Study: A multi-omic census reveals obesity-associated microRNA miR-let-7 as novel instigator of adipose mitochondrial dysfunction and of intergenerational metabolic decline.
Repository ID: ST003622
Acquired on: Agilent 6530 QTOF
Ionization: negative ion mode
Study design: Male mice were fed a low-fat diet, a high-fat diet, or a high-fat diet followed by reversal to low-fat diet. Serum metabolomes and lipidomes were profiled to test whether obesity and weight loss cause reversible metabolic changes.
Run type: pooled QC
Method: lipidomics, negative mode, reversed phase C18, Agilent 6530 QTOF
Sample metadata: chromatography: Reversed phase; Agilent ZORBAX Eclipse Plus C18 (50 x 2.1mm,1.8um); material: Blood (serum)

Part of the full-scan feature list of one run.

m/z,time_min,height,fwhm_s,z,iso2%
1627.010,1.19,1.6e3,5,1,43
431.226,1.19,1.5e3,4,-,-
306.178,1.19,1.5e3,13,-,-
249.980,1.19,1.4e3,3,-,-
381.251,1.19,1.1e3,5,-,-
475.230,1.20,2.7e3,4,-,-
531.334,1.20,2.5e3,5,-,-
1207.666,1.20,2.5e3,6,1,-
532.313,1.20,2.3e3,4,1,-
473.259,1.20,1.4e3,6,-,-
401.135,1.20,1.3e3,3,-,-
753.192,1.20,1.2e3,12,-,-
269.138,1.20,1.1e3,3,-,-
441.267,1.21,1.9e3,8,-,-
609.332,1.21,1.7e3,8,-,-
435.254,1.21,1.6e3,7,-,-
1571.017,1.21,1.6e3,5,1,45
133.035,1.21,1.5e3,19,-,-
467.286,1.21,1.4e3,7,-,-
583.353,1.21,1.2e3,2,-,-
375.184,1.22,1.7e3,9,-,-
613.351,1.22,1.3e3,6,-,-
734.322,1.22,1.1e3,8,-,-
301.006,1.22,2.7e3,32,-,-
197.052,1.23,2.1e3,31,-,-
761.447,1.23,1.6e3,11,-,-
390.287,1.23,1.1e3,8,-,-
1157.696,1.24,1.8e3,9,1,-
947.610,1.24,1.6e3,5,1,-
723.379,1.24,1.3e3,9,-,-
800.362,1.25,1.8e3,10,-,-
317.175,1.26,1.3e3,6,-,-
377.227,1.26,1.2e3,12,-,-
475.221,1.27,2.0e3,5,-,-
431.232,1.27,1.8e3,3,-,-
616.284,1.27,1.2e3,6,-,-
305.215,1.27,3.2e3,13,-,-
309.179,1.27,2.0e3,9,-,-
337.234,1.28,1.5e3,13,-,-
294.180,1.28,1.4e3,6,-,-
236.176,1.28,1.1e3,3,-,-
717.422,1.29,1.6e3,11,-,-
413.275,1.29,1.4e3,10,-,-
377.232,1.29,1.4e3,5,-,-
397.235,1.29,1.3e3,19,-,-
282.253,1.29,1.3e3,28,-,-
269.132,1.29,1.3e3,5,-,-
512.326,1.29,1.2e3,10,-,-
217.126,1.30,2.3e3,3,-,-
598.370,1.30,2.0e3,5,1,-
311.172,1.30,1.4e3,27,-,-
654.331,1.30,1.3e3,5,-,-
544.328,1.30,1.2e3,8,-,-
365.268,1.31,1.8e3,5,-,-
306.031,1.31,1.5e3,9,-,-
247.172,1.31,1.5e3,7,-,-
375.179,1.32,1.7e3,3,1,-
253.034,1.32,1.6e3,26,-,-
267.095,1.32,1.1e3,7,-,-
363.179,1.32,2.1e3,6,-,-
417.236,1.32,1.2e3,11,-,-
565.185,1.32,1.1e3,8,-,-
345.247,1.32,1.1e3,7,-,-
224.027,1.33,2.8e3,71,-,-
225.064,1.33,2.3e3,5,-,-
569.340,1.33,1.9e3,3,1,-
527.302,1.33,1.2e3,5,-,-
225.061,1.34,2.6e3,8,-,-
225.008,1.34,2.3e3,13,-,-
664.387,1.34,2.1e3,8,1,-
634.338,1.34,2.0e3,8,-,-
211.171,1.35,2.9e3,6,-,-
820.355,1.35,2.3e3,9,1,-
1183.710,1.35,1.9e3,5,1,-
902.358,1.35,1.7e3,9,1,-
1265.709,1.35,1.4e3,6,1,-
367.233,1.36,2.9e3,9,1,-
165.043,1.36,2.3e3,7,-,-
826.374,1.36,2.2e3,8,1,-
610.363,1.36,1.5e3,4,-,-
566.350,1.36,1.4e3,7,-,-
673.396,1.37,2.2e3,10,1,-
640.381,1.37,1.6e3,9,1,-
638.336,1.37,1.2e3,3,-,-
335.037,1.38,1.6e3,41,-,-
543.332,1.38,1.6e3,8,-,-
470.297,1.38,1.5e3,8,-,-
294.184,1.38,1.1e3,6,-,-
202.035,1.39,1.2e3,21,-,-
375.183,1.39,1.1e3,12,-,-
483.197,1.40,1.2e3,5,-,-
155.005,1.41,2.0e3,22,-,-
560.300,1.41,2.0e3,7,-,-
219.007,1.41,1.4e3,16,-,-
624.327,1.41,1.2e3,5,-,-
209.007,1.42,1.3e3,67,-,-
314.983,1.42,1.1e3,21,-,-
629.193,1.43,1.3e3,7,-,-
629.369,1.44,2.7e3,23,-,-
711.376,1.44,1.2e3,12,-,-
